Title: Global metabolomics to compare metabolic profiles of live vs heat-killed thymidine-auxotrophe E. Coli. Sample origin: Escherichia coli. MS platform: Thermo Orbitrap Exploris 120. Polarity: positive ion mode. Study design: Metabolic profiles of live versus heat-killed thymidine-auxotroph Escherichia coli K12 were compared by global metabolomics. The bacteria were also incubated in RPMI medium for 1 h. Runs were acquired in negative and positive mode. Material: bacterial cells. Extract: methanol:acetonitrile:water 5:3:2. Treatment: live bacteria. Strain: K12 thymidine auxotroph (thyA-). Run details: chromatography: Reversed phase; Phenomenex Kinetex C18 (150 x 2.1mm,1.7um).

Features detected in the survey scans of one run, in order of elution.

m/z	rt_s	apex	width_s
141.955	240	9.8e4	3
125.536	240	8.7e4	2
100.932	240	8.3e4	5
150.996	240	7.9e4	2
168.999	240	7.6e4	2
92.522	240	5.8e4	3
219.019	240	4.8e5	18
214.004	240	1.9e5	11
155.987	240	1.9e5	6
275.889	240	1.8e5	11
120.037	240	1.6e5	1
92.504	240	1.5e5	4
137.037	240	1.0e5	2
145.468	240	9.5e4	5
134.477	240	9.2e4	7
177.973	240	7.9e4	9
157.477	240	6.8e4	2
202.012	241	2.2e5	11
297.917	241	1.3e5	9
288.919	241	6.5e4	2
281.248	241	6.0e4	3
156.966	241	7.5e5	15
197.993	241	2.2e5	14
174.977	241	1.8e5	10
130.008	241	1.2e5	9
213.946	241	7.7e4	2
99.015	241	7.6e4	2
96.011	241	7.2e4	2
394.788	241	1.0e5	3
111.023	241	2.8e5	7
113.961	241	1.5e5	3
142.967	241	1.5e5	6
148.472	241	1.2e5	3
69.494	241	1.0e5	8
173.985	241	9.8e4	7
138.495	241	7.5e4	4
141.983	242	2.6e5	2
98.016	242	2.6e5	6
131.035	242	1.9e5	3
174.957	242	8.0e4	4
